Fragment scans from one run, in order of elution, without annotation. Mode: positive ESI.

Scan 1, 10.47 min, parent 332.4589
{240.2510, 999} | {271.1888, 550} | {312.2999, 264} | {253.1606, 220} | {243.1838, 113} | {189.1407, 92} | {313.1473, 88} | {296.3241, 87} | {272.1232, 57} | {197.1035, 45} | {215.0481, 41}

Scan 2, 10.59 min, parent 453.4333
{438.2061, 999} | {439.2213, 278} | {218.0255, 258} | {233.0119, 140} | {435.3003, 104} | {421.2017, 79} | {406.1367, 78} | {437.2593, 67} | {407.1624, 63} | {232.0395, 55} | {245.0637, 50} | {269.1318, 42}

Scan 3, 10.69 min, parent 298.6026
{279.2083, 999} | {180.0396, 340} | {280.1911, 296} | {251.1779, 227} | {171.1158, 213} | {279.9125, 190} | {253.2125, 187} | {133.0532, 157} | {178.1162, 150} | {150.0996, 147} | {278.0854, 145} | {270.3033, 135} | {271.0530, 127} | {242.1157, 112} | {137.1428, 104} | {281.0096, 100} | {268.2721, 85} | {239.2090, 85}

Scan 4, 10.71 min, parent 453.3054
{438.1826, 999} | {218.0287, 270} | {439.1965, 250} | {421.2174, 114} | {233.0471, 112} | {232.0099, 81} | {435.2591, 80} | {406.1306, 57} | {244.9828, 46} | {235.0154, 44} | {434.1372, 42} | {311.0299, 42}

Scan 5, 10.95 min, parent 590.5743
{573.2719, 999} | {574.2955, 265} | {291.2084, 154} | {447.2339, 99} | {572.3589, 51} | {177.0612, 41}

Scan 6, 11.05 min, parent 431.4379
{417.2208, 999} | {399.2009, 346} | {412.3891, 285} | {211.0950, 263} | {203.1813, 251} | {418.2015, 250} | {413.2708, 237} | {179.0540, 219} | {381.2061, 204} | {191.1161, 148} | {311.3011, 134} | {400.1873, 100} | {147.1081, 61} | {414.2983, 52} | {382.1647, 49} | {415.2650, 48} | {204.1701, 46} | {119.1089, 43}

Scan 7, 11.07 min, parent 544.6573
{377.3225, 999} | {463.2421, 257} | {378.3204, 252} | {393.3185, 191} | {529.3181, 169} | {411.2527, 115} | {394.3003, 99} | {510.2795, 91} | {529.0840, 87} | {487.3069, 74} | {526.1487, 68} | {464.2278, 58} | {528.2748, 56} | {527.2466, 54} | {335.0991, 53} | {175.0506, 49} | {403.1861, 48} | {291.1496, 47}

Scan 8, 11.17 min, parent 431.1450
{311.2742, 999} | {312.2793, 212} | {417.2175, 116} | {399.1630, 50}

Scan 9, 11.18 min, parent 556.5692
{539.3036, 999} | {540.2871, 296} | {371.2242, 103} | {257.2216, 54} | {177.0635, 42}

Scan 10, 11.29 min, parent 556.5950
{539.3427, 999} | {371.2163, 370} | {540.3141, 236} | {538.3536, 101} | {301.0508, 77} | {300.0952, 61} | {257.1849, 60} | {372.1306, 57} | {538.0226, 47} | {177.1070, 47} | {309.1286, 46} | {265.0894, 41}

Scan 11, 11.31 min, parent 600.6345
{583.3341, 999} | {415.2055, 534} | {584.3278, 265} | {283.2137, 141} | {582.2705, 137} | {490.1726, 98} | {581.2482, 91} | {257.1142, 75} | {495.2576, 69} | {221.0573, 67} | {539.3331, 67} | {569.3196, 63} | {311.0941, 62} | {413.2232, 58} | {582.5636, 50} | {327.1404, 49} | {565.1369, 49} | {300.9365, 49}

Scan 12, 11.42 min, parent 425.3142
{407.2791, 999} | {365.1767, 235} | {408.2686, 226} | {239.1351, 58} | {405.3189, 51} | {389.2210, 44} | {409.2220, 43} | {366.2502, 42}

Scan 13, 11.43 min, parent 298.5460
{279.8577, 999} | {280.1622, 903} | {279.2046, 623} | {133.1263, 302} | {239.1729, 251} | {295.9845, 218} | {252.8144, 218} | {180.0133, 216} | {130.0025, 206} | {157.0087, 201} | {241.1250, 150} | {281.1190, 147} | {261.0794, 143} | {250.9915, 137} | {278.8066, 136} | {216.9282, 135} | {182.1276, 124} | {256.8984, 121}

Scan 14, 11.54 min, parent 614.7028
{415.1978, 999} | {597.3467, 511} | {598.3560, 139} | {416.2724, 90} | {177.0699, 60}

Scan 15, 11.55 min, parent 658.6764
{459.2172, 999} | {640.3268, 603} | {641.3735, 595} | {642.4056, 133} | {460.1980, 133} | {640.9997, 123} | {415.1281, 65} | {639.3390, 54} | {265.0236, 51} | {309.1676, 50} | {221.0643, 46} | {353.0618, 44} | {643.2880, 41} | {371.1590, 41}

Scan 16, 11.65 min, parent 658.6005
{641.3260, 999} | {640.3542, 720} | {459.2396, 591} | {642.2996, 185} | {460.1830, 88} | {640.0142, 82} | {415.2342, 67} | {441.1448, 48} | {315.0977, 42} | {553.3914, 42} | {371.1515, 41}

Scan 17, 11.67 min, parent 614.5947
{597.3618, 999} | {415.2047, 836} | {598.3304, 159} | {416.2215, 98} | {371.1576, 73} | {327.1335, 67} | {221.0745, 65} | {177.0699, 52} | {315.1212, 43}

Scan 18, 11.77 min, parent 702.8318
{685.3919, 999} | {686.3976, 286} | {503.2537, 239} | {504.2729, 76} | {315.0532, 67} | {271.1911, 62} | {683.3796, 59} | {415.2018, 43} | {641.4388, 42}

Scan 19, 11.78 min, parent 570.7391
{553.3154, 999} | {554.3223, 299} | {371.1761, 203} | {271.2172, 68} | {315.1887, 59}

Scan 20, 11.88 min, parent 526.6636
{509.3228, 999} | {510.3203, 246} | {327.1395, 130} | {315.1061, 41}

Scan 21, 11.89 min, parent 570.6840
{553.3257, 999} | {554.2828, 278} | {371.1755, 250} | {465.3479, 68} | {314.9976, 56} | {177.0917, 55} | {271.2323, 52} | {372.1892, 51}

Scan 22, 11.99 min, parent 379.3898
{253.1748, 999} | {295.1884, 855} | {309.2136, 751} | {145.0840, 587} | {199.0606, 242} | {283.2758, 225} | {239.1313, 213} | {159.0938, 191} | {185.1215, 180} | {201.1927, 179} | {225.0509, 169} | {241.1904, 169} | {143.0735, 158} | {213.1407, 157} | {323.3065, 153} | {267.1833, 152} | {296.1800, 130} | {187.1577, 125}

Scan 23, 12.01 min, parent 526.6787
{509.3409, 999} | {327.1656, 402} | {510.3371, 288} | {393.2990, 99} | {328.1819, 58} | {177.0802, 57} | {482.2841, 43}

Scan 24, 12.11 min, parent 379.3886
{253.1787, 999} | {309.2512, 575} | {159.1214, 559} | {295.2140, 547} | {171.1010, 535} | {157.1130, 358} | {197.1293, 311} | {145.0996, 305} | {195.0678, 290} | {199.1219, 267} | {185.1504, 256} | {251.1693, 208} | {254.1672, 205} | {239.1979, 191} | {173.1423, 188} | {293.1904, 183} | {131.1244, 147} | {269.2318, 140}

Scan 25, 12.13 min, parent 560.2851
{427.2478, 999} | {542.2852, 797} | {391.2901, 464} | {409.2983, 316} | {543.2728, 286} | {401.2717, 272} | {428.2016, 216} | {383.3146, 172} | {393.2002, 160} | {399.3382, 152} | {381.2738, 137} | {516.2982, 128} | {410.3524, 126} | {392.2770, 124} | {348.2415, 102} | {375.3285, 102} | {517.3057, 98} | {402.2892, 87}

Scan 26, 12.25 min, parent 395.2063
{377.2924, 999} | {375.3090, 695} | {269.1583, 509} | {249.1725, 427} | {251.1399, 290} | {268.0962, 285} | {311.2149, 243} | {171.1084, 224} | {305.1476, 221} | {307.1563, 184} | {283.1992, 181} | {213.1408, 172} | {267.1436, 171} | {378.2888, 162} | {291.1470, 156} | {376.3612, 149} | {293.2139, 144} | {195.1167, 144}

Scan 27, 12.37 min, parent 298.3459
{279.2305, 999} | {251.0069, 781} | {283.9601, 780} | {237.0177, 702} | {278.1467, 673} | {210.0629, 604} | {180.0216, 567} | {243.1295, 459} | {191.1154, 431} | {199.0712, 405} | {280.0590, 379} | {247.1591, 374} | {225.0217, 363} | {212.1934, 356} | {270.8966, 350} | {241.0776, 340} | {177.1155, 330} | {186.2405, 317}

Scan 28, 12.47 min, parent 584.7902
{567.3423, 999} | {568.3751, 267} | {371.1982, 178} | {285.2894, 83} | {329.2255, 63} | {523.3329, 45}

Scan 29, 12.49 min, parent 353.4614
{334.1274, 999} | {306.3661, 290} | {317.2202, 289} | {335.2616, 254} | {175.0233, 204} | {149.9901, 138} | {254.9286, 126} | {293.3033, 122} | {330.2093, 120} | {116.1174, 120} | {251.9285, 105} | {103.1292, 101} | {283.1466, 94} | {212.0121, 90} | {106.0206, 87} | {211.0840, 86} | {279.0843, 80} | {177.0844, 79}

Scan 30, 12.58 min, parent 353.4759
{334.1242, 999} | {335.2802, 554} | {317.2346, 378} | {336.1055, 316} | {283.1714, 232} | {278.1696, 218} | {236.1782, 184} | {351.6781, 170} | {184.1186, 145} | {218.1155, 140} | {319.1466, 140} | {124.1469, 132} | {336.7241, 131} | {307.2675, 130} | {198.0532, 121} | {180.8788, 117} | {141.0217, 111} | {338.7431, 109}

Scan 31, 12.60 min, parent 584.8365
{567.3091, 999} | {371.1678, 665} | {568.3354, 262} | {566.4482, 145} | {372.1595, 128} | {565.2769, 103} | {285.2621, 83} | {283.0879, 77} | {521.3481, 70} | {177.1248, 67} | {539.1698, 65} | {455.2897, 62} | {523.3372, 61} | {566.8131, 59} | {565.5698, 56} | {221.1454, 54} | {566.1213, 53} | {547.3053, 44}

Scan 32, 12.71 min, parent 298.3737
{279.2284, 999} | {180.0084, 822} | {270.3042, 420} | {227.2327, 402} | {261.2092, 330} | {279.8561, 307} | {239.1939, 278} | {173.0844, 273} | {113.1158, 271} | {269.2516, 258} | {165.0219, 256} | {186.2360, 251} | {187.0363, 242} | {256.8965, 234} | {120.0844, 230} | {280.0637, 225} | {131.1093, 218} | {271.1466, 204}

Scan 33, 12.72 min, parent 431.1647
{417.2034, 999} | {311.3048, 922} | {418.2364, 340} | {411.3305, 335} | {399.1865, 332} | {413.2510, 332} | {179.0347, 272} | {381.2373, 265} | {211.1039, 206} | {203.1505, 188} | {191.0757, 156} | {412.3393, 148} | {312.3022, 145} | {415.2155, 130} | {400.1934, 124} | {175.1820, 108} | {310.3577, 94} | {393.3333, 88}

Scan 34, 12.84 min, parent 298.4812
{256.3031, 999} | {180.0056, 607} | {137.0841, 569} | {197.9322, 525} | {252.3028, 513} | {279.1471, 414} | {148.1155, 335} | {151.9907, 335} | {231.0531, 327} | {152.9904, 303} | {177.1154, 300} | {239.8970, 290} | {270.8967, 279} | {241.0743, 247} | {281.1026, 242} | {121.0847, 237} | {116.1468, 232} | {257.9922, 226}

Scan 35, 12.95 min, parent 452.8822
{312.3644, 999} | {435.3161, 272} | {413.2161, 265} | {309.1357, 202} | {313.3699, 198} | {325.1368, 192} | {411.2190, 181} | {435.0497, 98} | {310.3328, 96} | {239.1022, 93} | {295.0911, 71} | {433.2856, 63} | {432.5053, 63} | {438.2043, 57} | {410.2066, 54} | {434.0364, 54} | {432.2038, 52} | {431.8362, 46}

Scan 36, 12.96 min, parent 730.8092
{713.4597, 999} | {714.3267, 200} | {503.2688, 196} | {343.2423, 70} | {265.0978, 68} | {695.4245, 61} | {221.0824, 52} | {669.3019, 43}

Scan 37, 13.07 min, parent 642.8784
{625.3262, 999} | {626.3325, 246} | {415.2283, 235} | {343.2586, 74} | {416.2301, 72} | {299.2446, 68} | {221.0984, 50} | {371.1525, 43} | {353.0848, 42}

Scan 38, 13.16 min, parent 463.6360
{355.2316, 999} | {445.2753, 187} | {356.1859, 145} | {447.2629, 108} | {419.2309, 105} | {353.1597, 57} | {445.0264, 56} | {385.3086, 47} | {379.2114, 46} | {385.1535, 45} | {405.2105, 43} | {417.2965, 42} | {448.2727, 41}

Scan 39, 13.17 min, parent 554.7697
{537.3527, 999} | {538.3082, 289} | {327.1397, 180} | {539.3757, 83} | {221.0844, 51} | {536.6591, 51} | {299.2311, 45} | {343.2345, 43} | {177.0531, 43}

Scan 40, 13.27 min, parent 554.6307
{537.3075, 999} | {538.3444, 314} | {327.1318, 200} | {371.1541, 130} | {536.9275, 86} | {309.1501, 65} | {536.3430, 61} | {361.1098, 60} | {427.1599, 58} | {535.2805, 56} | {407.1393, 52} | {539.3962, 51} | {177.0247, 51} | {481.2230, 51} | {221.0471, 50} | {439.2876, 48} | {429.2738, 40} | {518.5369, 40}

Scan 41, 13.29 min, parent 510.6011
{493.3261, 999} | {494.3333, 269} | {283.2037, 214} | {256.2415, 214} | {495.3284, 115} | {327.1506, 62} | {311.3275, 60} | {463.0625, 49} | {228.1918, 45}

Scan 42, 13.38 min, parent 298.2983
{279.1836, 999} | {279.7428, 573} | {280.0378, 522} | {261.0534, 471} | {278.7145, 405} | {254.2406, 395} | {281.1520, 382} | {162.0745, 359} | {296.2242, 340} | {184.0219, 336} | {250.1424, 319} | {252.7407, 315} | {253.1183, 298} | {278.1134, 289} | {180.2112, 259} | {278.3063, 256} | {267.1469, 246} | {257.1830, 227}

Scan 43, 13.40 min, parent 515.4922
{481.2950, 999} | {497.2627, 439} | {395.2716, 392} | {505.3239, 347} | {411.2666, 275} | {284.3274, 272} | {504.9995, 243} | {283.2730, 194} | {435.3310, 188} | {499.1626, 175} | {498.3370, 170} | {506.6797, 145} | {365.2547, 140} | {396.2281, 132} | {243.0107, 113} | {471.0676, 104} | {423.1165, 102} | {257.2231, 101}

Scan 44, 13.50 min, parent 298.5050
{180.0166, 999} | {140.0222, 649} | {116.1401, 553} | {270.1783, 540} | {102.1240, 528} | {289.0219, 502} | {280.1654, 501} | {217.0531, 455} | {251.1524, 454} | {103.1156, 385} | {179.0216, 381} | {279.2597, 294} | {185.0561, 292} | {158.0863, 270} | {279.7490, 267} | {203.1470, 250} | {247.9905, 223} | {278.1472, 218}

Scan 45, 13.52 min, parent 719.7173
{531.3357, 999} | {547.3324, 581} | {421.1931, 358} | {532.3606, 265} | {321.2296, 163} | {589.2743, 150} | {548.2919, 140} | {701.3821, 102} | {576.4536, 101} | {533.3743, 60} | {322.2548, 59} | {661.4446, 55} | {422.2150, 45} | {702.3913, 43} | {529.3363, 42} | {577.4425, 41}

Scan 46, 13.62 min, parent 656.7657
{639.4000, 999} | {640.4047, 276} | {313.1754, 143} | {415.2122, 115} | {551.3806, 94} | {357.1481, 56} | {459.2089, 49} | {595.4055, 42}

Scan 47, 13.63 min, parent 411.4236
{353.2528, 999} | {393.3141, 725} | {269.1377, 722} | {285.1733, 369} | {191.1007, 330} | {395.2896, 318} | {287.1523, 297} | {251.1851, 276} | {173.0481, 245} | {370.0605, 225} | {369.1425, 203} | {297.2452, 190} | {388.6985, 186} | {190.0952, 182} | {341.2620, 174} | {284.1415, 169} | {386.9722, 160} | {354.2123, 159}

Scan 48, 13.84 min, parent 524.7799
{507.3540, 999} | {508.3341, 309} | {327.2138, 302} | {509.3519, 287} | {506.3500, 73} | {283.1924, 58}

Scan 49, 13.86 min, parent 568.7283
{551.3763, 999} | {371.1876, 692} | {553.3495, 502} | {552.4185, 472} | {283.2105, 403} | {311.2797, 269} | {549.3905, 242} | {550.4259, 242} | {550.9419, 130} | {327.1536, 127} | {313.2930, 119} | {533.3362, 115} | {523.3448, 112} | {265.1312, 88} | {511.2729, 84} | {383.3276, 83} | {357.2235, 82} | {297.2732, 80}

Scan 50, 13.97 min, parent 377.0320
{293.1935, 999} | {249.1256, 813} | {195.0959, 732} | {251.1157, 513} | {157.1015, 458} | {151.0970, 363} | {361.2267, 331} | {307.2213, 323} | {185.1364, 293} | {197.1171, 246} | {237.0780, 213} | {171.0654, 195} | {358.2724, 193} | {209.0357, 180} | {357.1649, 174} | {133.0509, 173} | {250.1154, 173} | {183.1028, 165}

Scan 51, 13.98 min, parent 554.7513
{537.3418, 999} | {311.3198, 437} | {283.2590, 435} | {298.2965, 408} | {538.3331, 355} | {270.3021, 327} | {539.3573, 184} | {371.2157, 175} | {536.2903, 165} | {327.1757, 150} | {299.2217, 129} | {271.3101, 119} | {370.9937, 108} | {509.2928, 70} | {312.2763, 69} | {177.1033, 64} | {284.2490, 62} | {535.3958, 60}

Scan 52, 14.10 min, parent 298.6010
{279.1401, 999} | {169.1780, 685} | {280.1086, 530} | {253.1256, 464} | {185.1153, 366} | {268.3259, 353} | {233.0532, 346} | {180.0396, 338} | {242.0530, 336} | {280.7122, 325} | {216.8658, 325} | {164.0532, 291} | {199.1740, 264} | {184.0529, 214} | {251.9903, 212} | {149.1159, 203} | {170.9592, 203} | {238.1471, 202}

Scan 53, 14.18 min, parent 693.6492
{505.3054, 999} | {506.3132, 405} | {437.2226, 227} | {249.0893, 99} | {211.0452, 70} | {532.2753, 68} | {507.2577, 65} | {438.0897, 55} | {519.3265, 50} | {227.0835, 47}

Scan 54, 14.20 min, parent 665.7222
{477.3500, 999} | {505.3565, 633} | {409.2059, 495} | {478.3137, 236} | {506.3379, 106} | {410.1935, 104} | {309.2678, 91} | {283.2917, 85} | {227.1161, 73} | {608.2601, 71} | {249.0592, 64}

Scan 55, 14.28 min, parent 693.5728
{503.3786, 999} | {505.3445, 885} | {409.1602, 729} | {309.3296, 671} | {531.3227, 649} | {506.2639, 474} | {519.3588, 449} | {647.4744, 393} | {550.4537, 365} | {532.2979, 331} | {691.3488, 276} | {249.0631, 270} | {571.3394, 269} | {673.4172, 262} | {437.1535, 251} | {227.1936, 236} | {575.4199, 235} | {504.3629, 207}

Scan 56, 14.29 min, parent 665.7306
{608.2985, 999} | {283.2807, 517} | {552.2698, 497} | {309.3087, 410} | {477.3100, 365} | {505.3547, 362} | {409.2002, 264} | {553.2992, 250} | {649.3516, 201} | {551.2498, 170} | {647.4617, 163} | {504.4005, 158} | {503.3765, 152} | {607.3745, 149} | {609.2361, 144} | {629.2767, 131} | {506.2589, 128} | {591.3304, 124}

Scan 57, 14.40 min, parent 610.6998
{354.9943, 999} | {356.0144, 292} | {357.0574, 109} | {268.9053, 93} | {284.9342, 65}

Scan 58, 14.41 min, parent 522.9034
{298.3609, 999} | {270.3228, 894} | {299.3189, 223} | {271.2809, 125} | {505.3619, 58} | {268.3065, 53}

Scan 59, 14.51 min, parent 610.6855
{355.0116, 999} | {356.0189, 327} | {268.8932, 105} | {357.0122, 91} | {284.9618, 88}

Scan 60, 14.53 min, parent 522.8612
{298.3337, 999} | {270.2959, 684} | {505.3060, 310} | {507.2791, 288} | {271.2861, 200} | {504.2388, 129} | {503.3045, 120} | {486.4237, 97} | {506.3368, 93} | {463.3508, 85} | {299.2051, 71} | {296.2915, 67} | {283.0932, 61} | {283.2655, 59} | {479.2157, 59} | {477.2157, 52} | {311.2819, 52} | {433.2412, 49}

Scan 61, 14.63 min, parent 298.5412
{252.0591, 999} | {201.1403, 650} | {281.0356, 621} | {279.1523, 561} | {280.2144, 503} | {199.0429, 409} | {183.0842, 361} | {251.0219, 338} | {151.9572, 329} | {279.9698, 313} | {177.0844, 313} | {268.2402, 261} | {252.9954, 251} | {278.3342, 250} | {282.0229, 250} | {239.2098, 214} | {281.3166, 200} | {261.2094, 167}

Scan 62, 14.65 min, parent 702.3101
{429.0498, 999} | {445.0746, 456} | {355.0580, 418} | {430.0052, 404} | {371.0390, 154} | {446.0719, 144} | {401.2443, 138} | {356.0280, 136} | {667.2827, 134} | {383.1666, 129} | {531.4017, 106} | {497.3525, 101} | {370.8045, 97} | {668.4448, 94} | {372.1060, 88} | {223.0489, 87} | {268.9136, 87} | {447.2257, 87}

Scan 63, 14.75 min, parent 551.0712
{535.3998, 999} | {298.3179, 784} | {299.3022, 135} | {341.2935, 53} | {283.0735, 44} | {533.2748, 40}

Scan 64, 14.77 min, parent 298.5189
{280.2437, 999} | {281.2017, 839} | {180.0686, 787} | {159.0844, 727} | {279.2952, 610} | {279.7120, 604} | {254.1780, 536} | {270.7718, 417} | {161.1504, 385} | {261.2094, 343} | {126.0219, 338} | {181.9898, 318} | {133.0939, 313} | {269.2404, 245} | {177.0846, 194} | {257.1155, 187} | {119.0400, 166} | {250.8022, 160}

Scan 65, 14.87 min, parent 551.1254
{298.3440, 999} | {535.3441, 960} | {299.2595, 128} | {532.4922, 64} | {533.4636, 61} | {534.4220, 57} | {283.0979, 56} | {296.2801, 54} | {531.4915, 49} | {260.1965, 49} | {540.8773, 45}

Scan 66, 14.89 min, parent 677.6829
{503.3238, 999} | {255.2155, 936} | {515.2941, 618} | {505.3010, 535} | {504.4030, 453} | {283.2233, 418} | {489.3321, 336} | {394.2257, 331} | {393.0585, 270} | {661.3212, 246} | {477.3640, 226} | {662.3319, 223} | {393.2146, 221} | {516.4011, 212} | {419.2303, 211} | {337.2307, 203} | {367.2450, 195} | {529.2513, 189}

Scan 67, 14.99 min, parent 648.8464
{475.3311, 999} | {489.3454, 882} | {632.3795, 363} | {391.1736, 336} | {476.3623, 245} | {631.3018, 231} | {527.3331, 225} | {490.2424, 224} | {360.2726, 204} | {233.1107, 180} | {556.7937, 160} | {393.2152, 157} | {574.3032, 149} | {389.2660, 142} | {311.3300, 137} | {477.2187, 134} | {291.1370, 132} | {630.4720, 127}

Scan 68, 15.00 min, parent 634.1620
{283.3239, 999} | {617.2671, 262} | {284.2770, 225} | {564.3533, 177} | {297.1538, 169} | {437.2595, 160} | {373.1574, 131} | {618.3590, 131} | {269.2822, 128} | {622.3149, 124} | {468.5381, 123} | {445.3010, 123} | {615.1643, 113} | {459.6696, 113} | {615.4701, 109} | {255.0991, 102} | {547.1902, 100} | {475.2901, 100}

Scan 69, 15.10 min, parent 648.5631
{489.3420, 999} | {475.3597, 759} | {391.1843, 592} | {490.3748, 253} | {476.3225, 216} | {392.2140, 122} | {283.2950, 76} | {491.2491, 46} | {629.3269, 41}

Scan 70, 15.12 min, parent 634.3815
{283.2730, 999} | {617.3885, 345} | {255.2750, 206} | {291.1646, 204} | {284.2062, 197} | {614.6871, 151} | {622.0908, 112} | {615.3081, 110} | {233.1503, 99} | {269.2444, 93} | {475.4462, 86} | {461.3387, 85} | {616.3087, 75} | {430.8126, 72} | {309.0649, 68} | {623.7753, 66} | {256.0763, 65} | {433.2394, 64}

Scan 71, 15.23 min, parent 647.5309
{475.3235, 999} | {489.3187, 895} | {283.2706, 710} | {391.1448, 669} | {629.2958, 493} | {628.3882, 323} | {255.1678, 310} | {392.1660, 288} | {527.3377, 280} | {297.2084, 279} | {311.2831, 217} | {269.1505, 183} | {477.2474, 179} | {490.2847, 176} | {531.4064, 157} | {335.2042, 133} | {528.3859, 128} | {453.2448, 128}

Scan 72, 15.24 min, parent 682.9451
{493.4627, 999} | {429.0421, 727} | {674.4366, 598} | {494.3026, 574} | {383.2067, 542} | {659.3317, 538} | {351.1895, 426} | {663.3972, 393} | {664.3916, 383} | {233.0274, 369} | {357.2050, 365} | {558.2327, 343} | {291.0973, 340} | {618.3605, 338} | {464.7982, 332} | {532.6786, 313} | {578.3265, 292} | {484.2717, 277}

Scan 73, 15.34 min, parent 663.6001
{607.3167, 999} | {551.3180, 819} | {552.2789, 377} | {495.3043, 333} | {608.2931, 294} | {496.3029, 159} | {489.3426, 79} | {490.3170, 48}

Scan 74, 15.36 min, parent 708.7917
{663.4089, 999} | {664.3735, 392} | {607.3590, 337} | {608.3285, 197} | {510.4709, 109} | {528.4773, 72} | {511.5498, 42} | {551.3296, 42}

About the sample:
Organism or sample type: Fungi
Mass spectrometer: amaZon X
Preparation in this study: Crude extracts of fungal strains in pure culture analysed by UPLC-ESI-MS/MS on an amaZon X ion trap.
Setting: root endosphere isolate
Material: crude extract of pure fungal culture
Method: UPLC-ESI-MS/MS, amaZon X
Dataset: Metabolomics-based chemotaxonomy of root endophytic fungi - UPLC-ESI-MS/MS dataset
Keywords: Endophytes, Fungi
